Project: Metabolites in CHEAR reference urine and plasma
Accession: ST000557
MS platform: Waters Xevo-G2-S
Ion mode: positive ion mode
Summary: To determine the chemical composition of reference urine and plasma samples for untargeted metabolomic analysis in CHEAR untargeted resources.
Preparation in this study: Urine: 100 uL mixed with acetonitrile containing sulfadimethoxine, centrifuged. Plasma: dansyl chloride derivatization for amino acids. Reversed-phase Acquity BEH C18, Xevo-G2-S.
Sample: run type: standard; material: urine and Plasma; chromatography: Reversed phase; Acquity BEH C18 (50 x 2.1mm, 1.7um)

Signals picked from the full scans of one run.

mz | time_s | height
401.266 | 404 | 4.4e2
170.096 | 404 | 4.2e2
288.914 | 404 | 3.8e2
102.537 | 404 | 3.7e2
440.344 | 404 | 2.8e2
252.227 | 404 | 2.8e2
179.017 | 404 | 2.7e2
357.240 | 405 | 5.1e2
556.299 | 405 | 4.9e2
352.290 | 405 | 3.5e2
360.174 | 405 | 3.4e2
224.119 | 405 | 2.5e2
505.339 | 405 | 2.4e2
98.983 | 405 | 2.1e2
440.328 | 405 | 2.1e2
284.212 | 406 | 3.9e2
186.019 | 406 | 3.2e2
382.297 | 406 | 2.9e2
185.982 | 406 | 2.7e2
90.523 | 406 | 2.7e2
504.337 | 406 | 2.2e2
176.947 | 407 | 5.3e2
113.012 | 407 | 4.5e2
81.518 | 407 | 3.7e2
114.018 | 407 | 3.7e2
140.957 | 407 | 3.2e2
448.353 | 407 | 2.7e2
168.014 | 407 | 2.7e2
392.814 | 407 | 1.5e2
142.982 | 408 | 5.0e2
308.888 | 408 | 3.8e2
224.131 | 408 | 3.7e2
288.897 | 408 | 3.1e2
171.968 | 408 | 1.9e2
108.062 | 408 | 1.7e2
103.954 | 409 | 4.9e2
285.907 | 409 | 3.2e2
111.538 | 409 | 3.2e2
94.043 | 409 | 2.9e2
328.214 | 409 | 2.5e2
252.204 | 409 | 2.5e2
133.027 | 409 | 2.4e2
171.992 | 409 | 2.1e2
556.243 | 409 | 2.1e2
102.126 | 409 | 2.1e2
199.181 | 409 | 2.0e2
178.948 | 409 | 1.7e2
372.254 | 411 | 3.6e2
476.299 | 411 | 2.3e2
257.921 | 411 | 2.3e2
460.324 | 411 | 2.1e2
123.054 | 411 | 1.9e2
130.009 | 411 | 1.7e2
113.020 | 412 | 4.6e2
107.060 | 412 | 4.3e2
349.178 | 412 | 4.2e2
282.919 | 412 | 3.8e2
337.102 | 412 | 3.6e2
217.109 | 412 | 3.0e2
172.976 | 412 | 3.0e2
201.982 | 412 | 2.8e2
182.954 | 412 | 2.5e2
112.516 | 413 | 4.6e2
174.946 | 413 | 4.6e2
138.992 | 413 | 4.4e2
282.901 | 413 | 3.5e2
132.028 | 413 | 3.4e2
253.076 | 413 | 3.1e2
366.313 | 413 | 2.9e2
354.311 | 413 | 2.7e2
171.986 | 413 | 2.6e2
159.964 | 413 | 2.5e2
378.817 | 413 | 2.3e2
242.281 | 414 | 5.1e2
208.103 | 414 | 3.4e2
389.192 | 414 | 3.1e2
225.897 | 414 | 2.5e2
331.893 | 414 | 2.2e2
437.234 | 414 | 2.1e2
304.892 | 414 | 1.6e2
252.220 | 415 | 5.0e2
135.992 | 415 | 4.3e2
165.991 | 415 | 4.2e2
237.043 | 415 | 2.5e2
255.943 | 415 | 2.5e2
331.211 | 415 | 2.2e2
194.107 | 415 | 2.0e2
96.959 | 415 | 1.6e2
118.092 | 416 | 4.4e2
123.045 | 416 | 4.3e2
288.905 | 416 | 3.7e2
357.271 | 416 | 3.2e2
90.526 | 416 | 2.7e2
267.934 | 416 | 2.6e2
111.533 | 416 | 2.5e2
460.295 | 416 | 2.5e2
287.895 | 416 | 2.2e2
425.282 | 416 | 2.2e2
445.357 | 417 | 4.1e2
476.311 | 417 | 4.1e2
333.324 | 417 | 4.0e2
195.124 | 417 | 3.7e2
145.981 | 417 | 3.6e2
328.237 | 417 | 3.3e2
142.996 | 417 | 2.8e2
180.949 | 417 | 2.7e2
338.870 | 417 | 1.9e2
107.058 | 418 | 4.3e2
174.092 | 418 | 3.7e2
240.183 | 418 | 3.3e2
185.989 | 418 | 3.2e2
360.182 | 418 | 3.2e2
225.923 | 418 | 2.9e2
284.214 | 418 | 2.8e2
258.915 | 418 | 2.0e2
151.950 | 418 | 1.7e2
350.330 | 419 | 3.8e2
356.842 | 419 | 3.6e2
369.218 | 419 | 3.2e2
123.080 | 419 | 2.9e2
308.887 | 419 | 2.2e2
286.921 | 420 | 4.6e2
405.266 | 420 | 4.0e2
165.985 | 420 | 2.6e2
149.955 | 420 | 2.5e2
428.357 | 420 | 2.5e2
532.386 | 420 | 2.4e2
170.091 | 420 | 2.1e2
288.910 | 421 | 5.1e2
305.151 | 421 | 4.1e2
224.132 | 421 | 3.7e2
181.979 | 421 | 3.4e2
184.108 | 421 | 3.2e2
354.292 | 421 | 2.6e2
188.976 | 421 | 2.4e2
109.516 | 421 | 2.4e2
90.508 | 421 | 1.9e2
328.230 | 422 | 5.0e2
100.509 | 422 | 4.8e2
285.911 | 422 | 3.7e2
239.149 | 422 | 3.7e2
182.964 | 422 | 3.1e2
418.323 | 422 | 1.7e2
99.514 | 423 | 5.2e2
256.917 | 423 | 4.5e2
416.292 | 423 | 3.9e2
388.232 | 423 | 3.7e2
432.267 | 423 | 3.0e2
184.000 | 423 | 2.7e2
274.276 | 423 | 2.6e2
162.906 | 423 | 2.0e2
281.896 | 423 | 1.7e2
108.066 | 424 | 4.4e2
384.297 | 424 | 2.7e2
394.365 | 424 | 2.6e2
143.955 | 424 | 2.6e2
145.979 | 424 | 2.5e2
236.949 | 425 | 3.3e2
145.984 | 425 | 3.2e2
81.518 | 425 | 3.0e2
356.834 | 425 | 2.5e2
692.475 | 425 | 2.1e2
438.276 | 425 | 1.6e2
167.987 | 426 | 3.5e2
388.253 | 426 | 3.1e2
174.079 | 426 | 2.8e2
274.883 | 426 | 2.0e2
620.410 | 426 | 1.7e2
283.173 | 426 | 1.4e2
123.048 | 427 | 4.7e2
620.435 | 427 | 3.7e2
98.960 | 427 | 1.9e2
174.094 | 428 | 4.4e2
252.224 | 428 | 3.5e2
286.926 | 428 | 2.8e2
131.164 | 428 | 2.5e2
183.986 | 428 | 2.4e2
349.174 | 429 | 4.7e2
103.952 | 429 | 4.5e2
182.996 | 429 | 4.0e2
186.016 | 429 | 2.9e2
382.302 | 429 | 2.8e2
141.960 | 430 | 5.0e2
556.310 | 430 | 4.1e2
557.268 | 430 | 3.4e2
400.247 | 430 | 3.3e2
188.980 | 430 | 3.1e2
448.361 | 431 | 4.3e2
287.905 | 431 | 3.3e2
342.302 | 431 | 2.7e2
181.996 | 431 | 2.6e2
140.965 | 431 | 2.5e2
208.091 | 431 | 2.4e2
184.118 | 431 | 2.3e2
306.910 | 431 | 2.1e2
416.262 | 431 | 1.8e2
107.062 | 432 | 4.5e2
438.375 | 432 | 3.8e2
182.962 | 432 | 1.8e2
201.985 | 432 | 1.8e2
327.253 | 433 | 5.3e2
258.886 | 433 | 5.2e2
133.532 | 433 | 2.9e2
171.989 | 433 | 2.6e2
258.910 | 433 | 2.6e2
525.311 | 433 | 2.0e2
118.121 | 433 | 1.7e2
466.313 | 434 | 4.9e2
766.505 | 434 | 4.1e2
256.909 | 434 | 3.9e2
810.552 | 434 | 3.4e2
114.015 | 434 | 3.3e2
282.916 | 434 | 3.2e2
380.330 | 434 | 3.2e2
239.147 | 434 | 3.0e2
415.287 | 434 | 2.8e2
794.563 | 435 | 5.2e2
751.533 | 435 | 4.9e2
416.284 | 435 | 4.8e2
185.986 | 435 | 3.3e2
751.564 | 435 | 3.2e2
708.488 | 436 | 4.5e2
415.179 | 436 | 3.9e2
556.251 | 436 | 3.4e2
143.960 | 436 | 3.1e2
481.256 | 436 | 2.2e2
174.947 | 437 | 5.2e2
354.298 | 437 | 5.1e2
388.207 | 437 | 5.1e2
679.514 | 437 | 4.1e2
349.183 | 437 | 2.9e2
237.041 | 437 | 2.4e2
108.060 | 437 | 1.6e2
458.368 | 438 | 5.0e2
285.918 | 438 | 4.8e2
375.263 | 438 | 4.7e2
444.302 | 438 | 4.3e2
437.221 | 438 | 3.1e2
575.408 | 439 | 5.1e2
133.528 | 439 | 4.2e2
230.253 | 439 | 3.8e2
459.344 | 439 | 3.8e2
552.372 | 439 | 3.5e2
133.031 | 439 | 3.3e2
331.210 | 439 | 3.0e2
114.020 | 439 | 2.4e2
243.881 | 439 | 1.8e2
194.121 | 440 | 4.7e2
102.128 | 440 | 3.5e2
235.131 | 440 | 3.4e2
573.401 | 440 | 3.2e2
288.917 | 440 | 3.1e2
131.159 | 440 | 2.5e2
350.306 | 440 | 2.4e2
145.978 | 441 | 4.6e2
356.842 | 441 | 4.4e2
111.530 | 441 | 4.0e2
181.981 | 441 | 3.7e2
194.108 | 441 | 3.3e2
365.133 | 441 | 2.1e2
688.533 | 441 | 1.9e2
448.366 | 442 | 3.3e2
140.960 | 442 | 3.3e2
400.248 | 442 | 2.8e2
644.473 | 442 | 2.6e2
287.902 | 442 | 2.5e2
416.279 | 443 | 4.9e2
124.080 | 443 | 3.9e2
476.302 | 443 | 3.0e2
110.022 | 444 | 4.9e2
349.179 | 444 | 4.4e2
170.094 | 444 | 4.4e2
400.259 | 444 | 2.7e2
556.458 | 444 | 2.6e2
378.815 | 444 | 2.6e2
344.227 | 444 | 2.3e2
136.990 | 444 | 2.0e2
706.497 | 445 | 4.5e2
557.265 | 445 | 4.4e2
460.320 | 445 | 4.1e2
261.125 | 445 | 3.4e2
183.999 | 445 | 2.3e2
399.274 | 445 | 2.3e2
632.473 | 446 | 4.8e2
372.257 | 446 | 4.5e2
609.396 | 446 | 4.0e2
336.306 | 446 | 3.5e2
102.534 | 446 | 3.5e2
228.192 | 446 | 3.4e2
565.370 | 446 | 3.4e2
195.121 | 446 | 3.4e2
432.275 | 446 | 3.3e2
184.116 | 446 | 3.1e2
143.992 | 446 | 3.1e2
305.161 | 446 | 3.0e2
208.110 | 446 | 1.8e2
256.911 | 448 | 5.1e2
432.294 | 448 | 3.9e2
105.955 | 448 | 3.8e2
372.240 | 448 | 3.7e2
520.328 | 448 | 3.4e2
92.036 | 448 | 3.2e2
149.086 | 448 | 3.0e2
560.420 | 448 | 3.0e2
182.960 | 448 | 2.3e2
181.991 | 449 | 5.2e2
520.346 | 449 | 4.7e2
356.837 | 449 | 4.2e2
174.966 | 449 | 3.8e2
284.329 | 449 | 3.8e2
456.368 | 449 | 3.4e2
338.332 | 449 | 3.2e2
487.340 | 449 | 2.6e2
393.221 | 449 | 2.3e2
504.310 | 449 | 2.3e2
444.312 | 449 | 2.3e2
110.026 | 449 | 2.2e2
332.313 | 449 | 2.0e2
540.442 | 450 | 4.6e2
124.087 | 450 | 4.4e2
424.361 | 450 | 4.2e2
358.217 | 450 | 4.2e2
560.393 | 450 | 2.4e2
274.272 | 450 | 1.6e2
285.915 | 451 | 4.6e2
634.494 | 451 | 4.2e2
334.327 | 451 | 3.3e2
604.419 | 451 | 3.0e2
162.910 | 451 | 2.2e2
422.277 | 451 | 2.1e2
261.135 | 452 | 5.3e2
100.509 | 452 | 4.2e2
111.515 | 452 | 3.6e2
178.128 | 452 | 2.8e2
632.460 | 452 | 2.4e2
588.421 | 452 | 2.3e2
570.435 | 452 | 1.8e2
599.473 | 453 | 4.6e2
158.955 | 453 | 3.8e2
217.106 | 453 | 3.7e2
114.015 | 453 | 3.3e2
162.902 | 453 | 3.0e2
145.985 | 453 | 2.0e2
598.490 | 454 | 4.9e2
452.386 | 454 | 3.0e2
466.439 | 454 | 3.0e2
240.178 | 454 | 2.8e2
108.070 | 455 | 5.2e2
123.080 | 455 | 3.6e2
335.239 | 455 | 3.0e2
526.438 | 456 | 4.5e2
639.394 | 456 | 4.1e2
619.469 | 456 | 3.5e2
108.062 | 456 | 3.3e2
239.151 | 456 | 3.0e2
118.121 | 456 | 2.5e2
520.357 | 457 | 4.3e2
437.233 | 457 | 3.3e2
287.911 | 457 | 2.8e2
256.925 | 457 | 2.8e2
399.329 | 458 | 4.5e2
141.002 | 458 | 4.5e2
642.522 | 458 | 4.1e2
635.465 | 458 | 2.6e2
358.207 | 459 | 5.3e2
482.405 | 459 | 4.4e2
416.293 | 459 | 4.3e2
240.183 | 459 | 3.4e2
337.102 | 459 | 3.0e2
504.336 | 459 | 2.9e2
224.122 | 459 | 2.7e2
349.188 | 459 | 2.6e2
350.332 | 459 | 2.5e2
448.383 | 459 | 2.1e2
112.515 | 460 | 5.3e2
285.910 | 460 | 5.3e2
311.254 | 460 | 4.9e2
109.519 | 460 | 4.7e2
142.993 | 460 | 4.7e2
683.436 | 460 | 3.8e2
151.035 | 460 | 3.8e2
201.978 | 460 | 3.3e2
707.516 | 460 | 2.9e2
495.347 | 460 | 2.8e2
438.392 | 460 | 2.3e2
178.124 | 460 | 2.2e2
531.415 | 460 | 2.1e2
88.075 | 460 | 2.0e2
364.338 | 461 | 4.9e2
305.154 | 461 | 4.8e2
575.416 | 461 | 4.4e2
639.406 | 461 | 4.2e2
487.359 | 461 | 4.1e2
448.364 | 461 | 4.1e2
355.296 | 461 | 3.7e2
184.119 | 461 | 3.6e2
444.347 | 461 | 3.1e2
679.483 | 461 | 3.1e2
459.299 | 461 | 2.7e2
596.398 | 461 | 2.0e2
